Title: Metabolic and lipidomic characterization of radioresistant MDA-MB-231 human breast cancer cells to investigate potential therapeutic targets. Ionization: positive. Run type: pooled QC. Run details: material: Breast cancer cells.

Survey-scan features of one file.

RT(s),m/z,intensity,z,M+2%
108,896.5,2.4e4,-,-
108,1038.0,2.3e4,1,-
108,794.5,2.2e4,-,-
108,1168.9,1.9e4,-,-
108,1009.0,3.6e4,-,-
108,562.7,3.4e4,-,-
108,789.9,2.2e4,-,-
108,792.5,2.1e4,-,-
108,1088.7,2.0e4,-,-
108,537.2,2.5e4,-,-
108,816.7,2.5e4,-,-
108,792.6,2.3e4,-,-
108,580.4,2.1e4,-,-
108,670.6,2.1e4,-,-
108,590.8,2.0e4,-,-
108,617.0,1.9e4,-,-
108,680.1,1.9e4,-,-
108,685.2,1.9e4,-,-
108,615.8,2.3e4,-,-
108,641.3,2.3e4,-,-
108,563.8,2.2e4,-,-
108,612.6,2.1e4,-,-
108,508.4,1.8e4,-,-
108,724.4,1.8e4,-,-
108,774.4,3.1e4,-,-
108,703.5,2.7e4,-,-
109,818.0,3.7e4,-,-
109,611.1,3.4e4,-,-
109,592.6,2.8e4,-,-
109,504.6,2.8e4,-,-
109,896.0,2.8e4,-,-
109,744.4,2.7e4,-,-
109,749.5,2.2e4,-,-
109,616.8,2.0e4,-,-
109,840.7,1.9e4,-,-
109,897.6,1.9e4,-,-
109,577.9,2.7e4,-,-
109,576.7,2.7e4,-,-
109,814.4,2.3e4,-,-
109,777.2,2.0e4,-,-
109,580.9,2.0e4,-,-
109,628.0,1.9e4,-,-
109,817.0,3.1e4,-,-
109,815.2,2.7e4,-,-
109,1041.6,2.3e4,-,-
109,640.9,2.2e4,-,-
109,579.8,2.1e4,-,-
109,793.5,1.8e4,-,-
109,627.4,2.7e4,-,-
109,734.4,3.3e4,-,-
109,685.0,3.2e4,1,-
109,811.5,2.5e4,-,-
109,772.7,2.3e4,1,-
109,616.3,2.3e4,-,-
109,822.8,2.3e4,-,-
109,833.2,2.3e4,-,-
109,1033.8,2.0e4,-,-
109,943.9,1.9e4,-,-
109,1032.0,1.8e4,-,-
109,585.2,3.1e4,1,-
109,796.5,2.8e4,-,-
109,895.0,2.5e4,-,-
109,607.9,2.4e4,-,-
109,817.5,2.4e4,-,-
109,1031.5,2.2e4,-,-
109,783.5,2.2e4,-,-
109,1008.7,2.1e4,-,-
109,599.0,2.1e4,-,-
109,626.0,2.1e4,-,-
109,565.2,2.0e4,-,-
109,1040.1,2.0e4,-,-
109,806.7,1.9e4,-,-
109,523.2,1.8e4,-,-
109,595.9,2.9e4,-,-
109,768.4,2.8e4,1,-
109,791.2,2.1e4,-,-
109,782.2,1.9e4,-,-
109,822.3,2.2e4,-,-
109,630.1,2.1e4,-,-
110,609.6,3.6e4,-,-
110,562.8,3.2e4,-,-
110,1036.1,2.8e4,-,-
110,721.4,2.6e4,1,-
110,617.2,2.0e4,-,-
110,806.0,1.9e4,1,-
110,1010.2,3.4e4,-,-
110,625.0,2.9e4,-,-
110,832.2,2.4e4,-,-
110,835.1,2.2e4,1,-
110,812.5,2.1e4,-,-
110,811.8,2.0e4,-,-
110,564.4,2.3e4,-,-
110,824.7,2.2e4,-,-
110,1168.5,2.2e4,1,-
110,1026.4,1.9e4,-,-
110,805.1,3.6e4,-,-
110,484.6,1.8e4,-,-
110,810.6,2.9e4,-,-
110,808.5,2.7e4,-,-
110,748.5,2.3e4,-,-
